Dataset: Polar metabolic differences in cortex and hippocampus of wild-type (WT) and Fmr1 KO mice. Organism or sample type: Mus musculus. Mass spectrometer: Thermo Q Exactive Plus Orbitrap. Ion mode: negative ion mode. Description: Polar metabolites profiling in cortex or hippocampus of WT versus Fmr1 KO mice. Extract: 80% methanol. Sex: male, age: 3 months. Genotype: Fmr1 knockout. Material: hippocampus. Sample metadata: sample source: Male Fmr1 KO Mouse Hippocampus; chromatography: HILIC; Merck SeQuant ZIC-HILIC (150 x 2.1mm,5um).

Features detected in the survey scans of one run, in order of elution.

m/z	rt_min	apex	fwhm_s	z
98.023	8.49	1.2e5	24	-
182.045	8.49	9.0e4	11	-
251.025	8.49	7.5e4	11	-
380.072	8.49	6.5e4	8	-
366.139	8.49	6.1e4	18	-
393.048	8.49	5.4e4	21	-
385.062	8.49	4.6e4	8	-
270.992	8.49	3.9e4	6	-
289.002	8.49	3.8e4	8	-
437.020	8.49	1.2e5	20	-
373.022	8.49	3.2e4	17	-
278.002	8.51	1.1e5	18	-
286.978	8.51	9.3e4	17	-
490.150	8.51	8.5e4	18	-
102.018	8.51	8.5e4	31	-
365.036	8.51	7.5e4	10	-
371.083	8.51	5.5e4	4	-
302.044	8.52	6.6e4	17	-
749.082	8.54	3.1e5	13	-
116.006	8.54	3.0e5	18	-
874.096	8.54	1.7e5	11	-
543.042	8.54	1.6e5	8	-
396.006	8.54	1.0e5	17	-
156.066	8.54	8.8e4	14	-
418.026	8.54	5.5e4	8	-
398.002	8.54	5.1e4	7	-
273.042	8.54	4.9e4	8	-
396.019	8.54	4.6e4	14	-
589.093	8.54	4.2e4	3	-
254.221	8.54	4.0e4	4	-
282.280	8.54	3.9e4	4	-
359.024	8.54	7.3e4	14	-
411.983	8.54	5.1e4	17	-
362.050	8.54	4.9e4	13	-
549.062	8.54	3.3e4	11	-
201.021	8.56	2.4e5	17	-
352.060	8.56	1.6e5	8	-
350.114	8.56	7.8e4	13	-
376.031	8.56	5.7e4	10	-
503.043	8.56	5.2e4	10	-
521.034	8.56	7.8e4	16	-
668.056	8.56	5.4e4	10	-
167.996	8.58	2.6e5	14	-
125.012	8.58	1.5e5	20	-
626.062	8.58	1.4e5	11	1
128.006	8.58	7.8e4	7	-
250.020	8.58	7.1e4	11	-
390.036	8.58	4.9e4	16	-
681.120	8.59	5.7e4	13	-
548.044	8.59	3.2e4	18	-
131.035	8.61	3.2e5	6	-
127.002	8.61	1.6e5	8	-
351.076	8.61	1.5e5	13	-
322.021	8.61	1.3e5	13	-
178.031	8.61	1.2e5	13	-
375.002	8.61	1.0e5	11	-
141.091	8.61	5.7e4	6	-
556.106	8.61	9.2e4	14	1
278.998	8.63	3.3e5	17	-
124.015	8.63	2.8e5	13	-
126.030	8.63	1.3e5	58	-
391.033	8.63	1.2e5	17	-
483.106	8.63	1.1e5	13	1
682.118	8.63	9.8e4	17	-
335.095	8.63	7.5e4	24	-
97.149	8.65	1.0e5	18	-
143.045	8.65	9.9e4	11	-
226.102	8.65	8.8e4	16	-
96.008	8.65	7.6e4	8	-
301.966	8.66	3.8e4	31	-
123.993	8.68	2.1e5	14	-
189.059	8.68	1.5e5	6	-
262.087	8.68	7.7e4	4	-
235.170	8.68	6.8e4	7	-
356.975	8.68	6.5e4	4	-
306.048	8.68	6.5e4	11	-
560.080	8.68	5.4e4	7	-
321.130	8.68	5.2e4	4	-
328.128	8.68	4.9e4	7	-
220.146	8.68	4.7e4	8	-
341.109	8.68	3.9e4	11	-
599.194	8.68	3.3e4	6	-
306.105	8.68	5.1e4	20	-
307.114	8.70	9.2e4	19	-
339.063	8.70	8.4e4	11	-
309.084	8.70	7.6e4	14	-
115.039	8.70	6.9e4	7	-
306.251	8.70	6.2e4	11	-
90.970	8.70	5.7e4	6	-
241.181	8.70	4.8e4	4	-
293.030	8.70	4.7e4	14	-
289.069	8.70	4.4e4	20	-
322.040	8.70	3.4e4	4	-
358.058	8.70	1.0e5	13	-
306.053	8.70	1.0e5	25	-
431.122	8.70	3.5e4	23	-
146.038	8.72	3.3e5	7	-
123.044	8.72	2.0e5	476	-
254.078	8.72	1.8e5	18	1
85.028	8.72	1.4e5	16	-
